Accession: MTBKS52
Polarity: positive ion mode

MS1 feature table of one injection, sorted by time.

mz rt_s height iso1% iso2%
610.618 982 5.9e1 - -
566.553 982 5.5e1 - -
589.543 982 3.0e1 - -
401.294 982 2.5e1 - -
708.502 982 1.9e1 - -
547.489 982 1.9e1 - -
634.618 982 6.3e1 - -
550.522 982 5.2e1 - -
593.564 982 4.5e1 - -
182.192 982 3.9e1 - -
608.282 982 3.1e1 - -
631.573 982 2.9e1 - -
691.688 982 2.4e1 - -
273.168 982 1.9e1 - -
545.471 982 1.6e1 - -
594.588 983 7.1e1 60 -
552.543 983 6.4e1 - -
538.523 983 5.3e1 - -
588.535 983 4.4e1 - -
146.981 983 3.7e1 - -
563.525 983 3.0e1 - -
522.504 983 2.7e1 - -
410.361 983 1.6e1 - -
658.486 983 1.5e1 - -
604.570 983 6.7e1 61 -
624.630 983 5.5e1 - -
620.610 983 5.2e1 - -
579.556 983 4.4e1 - -
524.509 983 4.4e1 - -
678.676 983 4.3e1 - -
581.583 983 3.9e1 - -
521.467 983 2.0e1 - -
357.259 984 4.0e1 - -
313.241 984 3.1e1 - -
663.465 984 2.1e1 - -
580.568 984 6.6e1 - -
630.582 984 4.3e1 - -
553.555 984 2.7e1 - -
385.287 984 2.3e1 - -
338.342 985 5.7e1 31 -
596.610 985 5.0e1 - -
565.549 985 3.8e1 - -
567.554 985 3.7e1 - -
485.362 985 3.4e1 - -
633.601 985 3.1e1 - -
508.478 985 2.6e1 - -
522.495 985 3.4e1 - -
881.604 985 2.8e1 - -
573.487 985 2.6e1 - -
413.268 985 2.5e1 - -
327.235 985 1.5e1 - -
629.554 986 2.8e1 - -
217.102 986 2.6e1 - -
555.567 986 2.4e1 - -
182.962 986 1.8e1 - -
662.648 986 4.7e1 - -
603.546 986 4.2e1 - -
550.531 986 4.1e1 - -
184.990 986 3.1e1 - -
496.468 986 2.7e1 - -
611.625 986 2.4e1 - -
540.534 987 3.1e1 - -
534.489 987 3.1e1 - -
441.346 987 3.0e1 - -
684.625 987 2.3e1 - -
530.440 987 1.3e1 - -
646.612 987 5.1e1 - -
562.531 987 3.9e1 - -
526.529 987 3.2e1 - -
401.291 987 2.5e1 - -
102.127 987 2.2e1 - -
584.615 987 2.2e1 - -
505.458 987 2.0e1 - -
751.490 987 1.5e1 - -
336.326 988 4.6e1 - -
524.517 988 3.6e1 - -
539.529 988 3.3e1 - -
532.482 988 2.4e1 - -
633.613 988 3.1e1 - -
692.683 988 3.0e1 - -
685.639 988 1.3e1 - -
592.579 989 6.3e1 - -
548.509 989 3.9e1 - -
672.627 989 3.6e1 - -
658.622 989 3.1e1 - -
718.702 989 2.1e1 - -
408.359 989 1.8e1 - -
676.668 989 4.2e1 - -
536.515 989 3.6e1 - -
574.522 989 3.2e1 - -
537.510 989 3.0e1 - -
689.692 989 1.4e1 - -
136.018 989 1.3e1 - -
338.342 990 5.7e1 - -
103.957 990 2.3e1 - -
394.338 990 1.8e1 - -
715.207 990 1.7e1 - -
618.589 990 6.7e1 - -
582.585 990 4.9e1 - -
146.984 990 3.9e1 - -
